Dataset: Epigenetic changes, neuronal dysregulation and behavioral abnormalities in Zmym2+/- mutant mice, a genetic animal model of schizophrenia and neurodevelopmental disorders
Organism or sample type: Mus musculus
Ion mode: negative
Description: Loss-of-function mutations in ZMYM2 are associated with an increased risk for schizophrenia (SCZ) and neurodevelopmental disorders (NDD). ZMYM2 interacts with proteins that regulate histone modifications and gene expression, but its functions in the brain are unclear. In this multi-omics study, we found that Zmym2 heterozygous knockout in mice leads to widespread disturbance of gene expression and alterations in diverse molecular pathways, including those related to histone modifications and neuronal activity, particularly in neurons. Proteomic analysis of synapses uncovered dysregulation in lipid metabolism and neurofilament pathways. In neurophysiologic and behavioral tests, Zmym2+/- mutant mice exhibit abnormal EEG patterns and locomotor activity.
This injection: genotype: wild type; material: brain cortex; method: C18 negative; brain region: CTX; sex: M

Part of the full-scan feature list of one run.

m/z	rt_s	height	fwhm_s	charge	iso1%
392.900	40	4.9e5	2	-	-
798.691	40	3.9e5	3	-	-
772.699	40	3.8e5	3	-	-
716.726	40	3.7e5	3	-	-
520.814	40	3.7e5	3	-	-
630.768	40	1.2e6	2	-	-
286.864	40	6.6e5	6	-	-
688.736	40	3.4e5	4	-	-
616.752	40	3.1e6	3	1	8
102.056	40	2.1e6	1	-	-
464.804	40	2.0e6	3	-	-
700.714	40	1.9e6	3	1	11
548.765	40	1.5e6	3	-	-
382.841	40	1.2e6	2	-	-
784.675	40	1.0e6	3	-	-
714.729	40	6.8e5	3	-	-
478.819	40	5.1e5	2	-	-
562.781	40	5.1e5	2	-	-
536.788	40	3.8e5	3	-	-
716.690	40	3.8e5	3	-	-
308.939	40	3.8e5	3	-	-
214.919	40	3.6e5	3	-	-
212.920	41	2.5e6	3	-	-
809.786	41	8.7e5	2	-	-
466.802	41	8.0e5	3	-	-
632.726	41	7.4e5	2	-	-
825.760	41	6.7e5	2	-	-
550.763	41	6.7e5	3	-	-
793.812	41	6.5e5	2	-	-
587.890	41	6.4e5	1	-	-
655.877	41	5.5e5	1	-	-
571.916	41	4.7e5	1	-	-
727.822	41	4.6e5	2	-	-
643.860	41	4.3e5	1	-	-
419.968	41	4.3e5	1	-	-
739.839	41	4.0e5	1	-	-
634.724	41	3.8e5	2	-	-
811.784	41	3.8e5	1	-	-
421.927	41	2.8e6	1	1	8
405.953	41	2.6e6	1	1	12
337.966	41	2.3e6	2	-	-
489.914	41	2.3e6	1	-	-
321.992	41	2.3e6	2	-	-
573.875	41	2.2e6	1	1	10
505.887	41	2.0e6	1	-	-
557.901	41	1.7e6	1	1	14
657.836	41	1.7e6	1	1	13
589.849	41	1.7e6	1	-	-
641.862	41	1.6e6	1	-	-
725.824	41	1.3e6	1	-	-
473.940	41	1.3e6	1	-	-
741.798	41	1.3e6	1	-	-
353.939	41	1.2e6	1	-	-
389.979	41	1.1e6	1	-	-
673.810	41	1.1e6	1	-	-
437.900	41	1.1e6	1	-	-
254.004	41	1.1e6	1	-	-
306.018	41	9.2e5	1	-	-
238.030	41	9.2e5	2	-	-
709.850	41	8.0e5	2	-	-
757.772	41	7.9e5	1	-	-
625.888	41	7.4e5	2	-	-
521.861	41	7.1e5	1	-	-
591.847	41	6.3e5	1	-	-
541.927	41	6.1e5	1	-	-
671.851	41	5.7e5	2	-	-
675.808	41	5.7e5	1	-	-
507.886	41	5.5e5	1	-	-
503.929	41	5.3e5	1	-	-
603.864	41	5.0e5	1	-	-
435.942	41	4.9e5	1	-	-
491.912	41	4.8e5	1	-	-
743.797	41	4.6e5	1	-	-
457.966	41	4.5e5	1	-	-
827.759	41	4.4e5	1	-	-
605.823	41	4.4e5	1	-	-
698.920	41	4.4e5	1	-	-
723.865	41	3.9e5	1	-	-
519.902	41	3.7e5	1	-	-
194.103	41	1.1e6	2	-	-
206.103	41	4.2e5	2	-	-
269.978	41	4.0e5	1	-	-
630.933	41	3.9e5	1	-	-
546.971	41	3.7e5	1	-	-
243.075	41	3.5e5	1	-	-
365.972	42	2.9e6	1	-	-
242.078	42	2.0e6	2	-	-
282.010	42	1.6e6	1	-	-
227.101	42	1.1e6	1	-	-
266.037	42	7.4e5	1	-	-
288.083	42	3.4e5	2	-	-
255.107	42	2.5e6	1	-	-
156.028	42	1.8e6	1	-	-
112.051	42	1.4e6	2	-	-
207.999	42	9.3e5	1	-	-
551.099	42	7.8e5	1	-	-
216.021	42	7.2e5	1	-	-
223.973	42	5.5e5	2	-	-
154.947	42	4.1e5	2	-	-
273.060	42	2.8e6	1	-	-
324.036	42	2.4e6	1	-	-
241.092	42	1.3e6	1	-	-
268.103	42	1.3e6	1	-	-
254.088	42	1.2e6	1	-	-
271.102	42	1.0e6	1	-	-
649.099	42	5.3e5	1	-	-
463.036	42	4.8e5	1	-	-
189.066	42	4.3e5	1	-	-
533.104	42	4.1e5	3	-	-
299.096	42	3.1e6	1	-	-
74.024	42	3.0e6	1	-	-
308.062	42	2.9e6	1	-	-
292.058	42	2.7e6	1	-	-
305.068	42	2.3e6	2	2	26
277.058	42	2.1e6	1	-	-
308.032	42	2.1e6	1	-	-
291.131	42	1.8e6	1	-	-
293.033	42	1.8e6	1	-	-
261.131	42	1.8e6	1	-	-
276.131	42	1.8e6	1	-	-
315.071	42	1.8e6	1	-	-
241.059	42	1.5e6	2	-	-
307.114	42	1.4e6	1	-	-
109.041	42	1.3e6	1	-	-
174.088	42	1.2e6	1	-	-
303.012	42	1.1e6	1	-	-
318.986	42	1.1e6	1	-	-
487.177	42	1.1e6	1	-	-
407.200	42	1.1e6	1	-	-
334.125	42	1.0e6	2	-	-
131.082	42	1.0e6	1	-	-
154.062	42	9.6e5	1	-	-
392.201	42	9.3e5	1	-	-
173.093	42	8.6e5	1	-	-
289.115	42	7.7e5	2	-	-
280.103	42	7.5e5	2	-	-
101.072	42	7.4e5	1	-	-
113.035	42	7.3e5	2	-	-
189.088	42	7.0e5	1	-	-
321.130	42	6.9e5	2	-	-
266.088	42	6.2e5	1	-	-
633.125	42	5.6e5	2	-	-
618.168	42	4.0e5	1	-	-
387.164	42	4.0e5	1	-	-
472.178	42	3.9e5	1	-	-
383.113	42	3.7e5	2	-	-
287.008	43	3.0e6	1	-	-
168.043	43	3.0e6	3	-	-
271.081	43	2.7e6	1	-	-
328.127	43	2.7e6	1	-	-
281.030	43	2.7e6	1	-	-
293.042	43	2.2e6	1	-	-
779.354	43	2.0e6	1	-	-
302.982	43	1.9e6	1	-	-
402.150	43	1.8e6	1	-	-
275.124	43	1.8e6	2	-	-
585.215	43	1.7e6	1	-	-
590.266	43	1.4e6	1	-	-
309.016	43	1.4e6	1	-	-
189.051	43	1.3e6	1	-	-
286.080	43	1.3e6	2	-	-
664.289	43	1.1e6	1	-	-
239.016	43	1.0e6	1	-	-
315.081	43	9.2e5	1	-	-
203.067	43	8.8e5	2	-	-
117.019	43	7.5e5	2	-	-
648.284	43	7.3e5	1	-	-
543.169	43	6.6e5	1	-	-
591.249	43	6.3e5	1	-	-
219.062	43	5.4e5	1	-	-
296.037	43	5.2e5	3	-	-
287.101	43	5.1e5	1	-	-
221.060	43	4.8e5	1	-	-
385.146	43	4.6e5	2	-	-
292.114	43	4.2e5	1	-	-
72.993	43	4.1e5	1	-	-
155.046	43	3.9e5	1	-	-
569.211	43	2.4e6	1	-	-
126.011	43	2.3e6	2	-	-
527.164	43	2.0e6	1	1	18
386.146	43	1.9e6	1	-	-
255.076	43	1.5e6	1	-	-
270.076	43	1.4e6	2	-	-
329.111	43	1.1e6	2	-	-
229.082	43	1.1e6	1	-	-
233.077	43	8.7e5	2	-	-
831.350	43	8.7e5	1	-	-
160.061	43	8.4e5	2	-	-
710.231	43	8.2e5	1	-	-
181.028	43	7.9e5	2	-	-
320.075	43	7.5e5	2	-	-
438.142	43	7.4e5	1	-	-
239.077	43	7.0e5	3	-	-
215.032	43	6.9e5	2	-	-
517.215	43	6.0e5	1	-	-
789.303	43	5.8e5	1	-	-
460.181	43	4.1e5	1	-	-
405.040	43	4.0e5	3	-	-
302.100	43	3.9e5	2	-	-
794.209	43	3.5e5	1	-	-
261.072	43	2.7e6	2	1	11
380.091	43	2.3e6	2	-	-
563.156	43	1.9e6	1	-	-
448.092	43	1.9e6	2	-	-
652.179	43	1.3e6	1	-	-
694.225	43	8.6e5	1	-	-
488.161	43	8.0e5	2	-	-
287.064	43	7.7e5	2	-	-
704.175	43	7.6e5	2	-	-
767.244	43	7.6e5	1	-	-
459.139	43	7.5e5	1	-	-
242.051	43	6.8e5	3	-	-
521.109	43	6.6e5	2	-	-
621.207	43	5.5e5	1	-	-
252.065	43	4.8e5	2	-	-
326.109	43	3.9e5	2	-	-
146.283	43	3.8e5	2	-	-
761.190	43	1.8e6	2	-	-
381.109	43	1.0e6	2	-	-
507.149	43	9.1e5	2	-	-
777.193	43	8.3e5	2	-	-
293.099	43	8.2e5	2	-	-
819.241	43	8.0e5	1	-	-
390.040	43	7.2e5	3	-	-
603.070	43	7.1e5	2	-	-
259.954	43	6.5e5	2	-	-
161.045	43	6.4e5	3	-	-
615.152	43	6.4e5	2	-	-
829.189	43	5.4e5	2	-	-
368.058	43	4.3e5	3	-	-
400.138	43	3.8e5	2	-	-
557.101	44	2.7e6	2	1	18
646.124	44	1.8e6	2	-	-
550.094	44	1.5e6	4	-	-
386.130	44	1.1e6	2	-	-
304.070	44	8.8e5	2	-	-
394.101	44	7.5e5	2	-	-
322.044	44	6.0e5	2	-	-
358.032	44	5.9e5	3	-	-
698.120	44	5.8e5	2	-	-
335.994	44	5.6e5	3	-	-
740.167	44	5.3e5	2	-	-
180.059	44	4.4e5	3	-	-
656.072	44	3.7e5	2	-	-
515.054	44	2.6e6	3	-	-
125.004	44	2.2e6	3	-	-
106.981	44	1.7e6	4	-	-
813.186	44	1.4e6	2	-	-
736.158	44	1.4e6	4	1	35
771.139	44	1.3e6	2	-	-
133.027	44	1.2e6	3	-	-
130.998	44	8.4e5	8	-	-
461.008	44	7.3e5	2	-	-
250.020	44	7.1e5	2	-	-
286.060	44	5.0e5	3	-	-
781.088	44	4.1e5	2	-	-
346.986	44	1.4e6	4	-	-
181.071	44	7.0e5	4	-	-
260.088	44	4.8e5	4	-	-
474.145	44	4.1e5	2	-	-
640.069	45	2.7e6	2	-	-
399.118	45	2.4e6	3	-	-
765.084	45	2.3e6	2	1	28
807.131	45	2.2e6	2	1	29
274.104	45	2.0e6	3	-	-
279.083	45	8.8e5	2	-	-
376.032	45	6.6e5	3	-	-
358.092	45	6.5e5	2	-	-
432.949	45	4.9e5	2	-	-
555.967	45	3.9e5	2	-	-
823.136	45	3.9e5	1	-	-
257.044	45	1.8e6	2	-	-
116.072	45	1.6e6	3	-	-
441.945	45	9.5e5	3	-	-
345.097	45	8.9e5	3	-	-
372.114	45	7.9e5	2	-	-
114.056	45	7.7e5	3	-	-
186.970	45	7.3e5	4	-	-
404.130	45	6.5e5	3	-	-
149.009	45	5.5e5	3	-	-
81.953	45	5.2e5	3	-	-
516.057	45	4.4e5	2	-	-
728.086	45	4.2e5	3	-	-
247.057	45	5.2e5	3	-	-
328.081	45	4.6e5	2	-	-
385.103	45	4.5e5	3	-	-
680.982	45	3.8e5	1	-	-
472.001	45	2.0e6	3	-	-
283.078	45	7.9e5	2	-	-
597.017	45	7.4e5	3	-	-
771.061	45	7.0e5	2	-	-
221.974	46	2.5e6	3	-	-
521.032	46	1.6e6	2	-	-
722.032	46	8.7e5	2	-	-
146.040	46	8.2e5	3	-	-
231.098	46	6.5e5	2	-	-
537.006	46	6.3e5	1	-	-
429.092	46	6.2e5	2	-	-
268.030	46	5.6e5	1	-	-
302.073	46	5.1e5	4	-	-
773.186	46	4.7e5	1	-	-
139.984	46	4.0e5	2	-	-
373.055	46	3.8e5	2	-	-
181.984	46	3.5e5	3	-	-
806.134	46	3.5e5	1	-	-
123.823	46	3.4e5	1	-	-
767.131	46	2.6e6	1	-	-
613.138	46	2.0e6	4	-	-
167.021	46	1.1e6	2	-	-
304.078	46	1.1e6	3	-	-
657.126	46	1.0e6	2	-	-
124.022	46	8.6e5	3	-	-
532.112	46	8.2e5	1	-	-
700.168	46	6.9e5	1	-	-
257.077	46	6.4e5	3	-	-
825.182	46	5.9e5	1	-	-
286.041	46	5.8e5	1	-	-
396.018	46	5.1e5	2	-	-
646.047	46	4.9e5	2	-	-
783.136	46	4.8e5	1	-	-
738.154	46	4.6e5	1	-	-
556.104	46	3.4e5	1	-	-
575.153	46	2.0e6	2	1	19
414.126	46	1.9e6	2	-	-
148.043	46	1.7e6	2	-	-
376.099	46	1.4e6	2	-	-
140.986	46	1.4e6	7	-	-
404.042	46	9.6e5	2	-	-
272.088	46	9.0e5	2	-	-
648.170	46	6.9e5	1	-	-
411.982	46	6.8e5	2	-	-
664.097	46	6.1e5	1	-	-
453.945	46	4.7e5	2	-	-
740.082	46	4.6e5	1	-	-
183.015	46	3.9e5	2	-	-
490.055	46	3.7e5	1	-	-
413.142	46	3.5e5	1	-	-
348.060	46	3.4e5	2	-	-
324.057	46	2.8e6	1	-	-
408.091	46	2.5e6	2	1	23
236.004	46	2.0e6	1	-	-
471.069	46	1.8e6	2	-	-
330.069	46	1.8e6	2	-	-
390.115	46	1.7e6	2	-	-
785.183	46	1.6e6	1	-	-
268.070	46	1.4e6	2	-	-
550.163	46	1.3e6	1	-	-
450.139	46	1.1e6	2	-	-
357.069	46	9.0e5	3	-	-
279.026	46	7.9e5	2	-	-
103.004	46	7.5e5	2	-	-
112.988	46	7.3e5	1	-	-
123.995	46	7.0e5	2	-	-
615.067	46	6.8e5	2	-	-
276.040	46	5.6e5	2	-	-
287.008	46	5.2e5	1	-	-
208.985	46	5.1e5	1	-	-
263.070	46	5.0e5	2	-	-
229.046	46	4.8e5	4	-	-
718.218	46	4.3e5	1	-	-
317.939	46	3.7e5	1	-	-
429.137	46	3.4e5	1	-	-
511.141	47	2.8e6	1	-	-
226.996	47	2.8e6	2	-	-
281.014	47	2.0e6	2	-	-
300.039	47	2.0e6	1	-	-
803.234	47	1.7e6	1	-	-
414.069	47	1.7e6	1	-	-
289.067	47	1.6e6	2	-	-
379.099	47	1.4e6	1	-	-
136.028	47	1.2e6	2	-	-
536.067	47	1.0e6	3	-	-
403.110	47	9.9e5	1	-	-
243.956	47	9.3e5	2	-	-
298.023	47	8.6e5	1	-	-
334.045	47	8.6e5	2	-	-
354.061	47	7.5e5	2	-	-
228.993	47	7.3e5	2	-	-
309.046	47	7.2e5	1	-	-
614.138	47	6.5e5	2	-	-
152.023	47	6.4e5	1	-	-
436.108	47	6.3e5	1	-	-
265.020	47	6.1e5	1	-	-
453.073	47	5.9e5	2	-	-
279.038	47	5.4e5	1	-	-
92.025	47	5.3e5	1	-	-
303.050	47	4.5e5	2	-	-
409.980	47	4.0e5	1	-	-
108.020	47	1.5e6	2	-	-
112.988	47	1.4e6	1	-	-
263.040	47	1.2e6	1	-	-
347.025	47	1.2e6	1	-	-
152.002	47	9.4e5	3	-	-
283.068	47	7.2e5	2	-	-
314.028	47	7.0e5	1	-	-
459.100	47	5.8e5	1	-	-
415.101	47	5.7e5	2	-	-
83.013	47	5.1e5	2	-	-
193.035	47	4.0e5	2	-	-
258.038	47	2.3e6	3	-	-
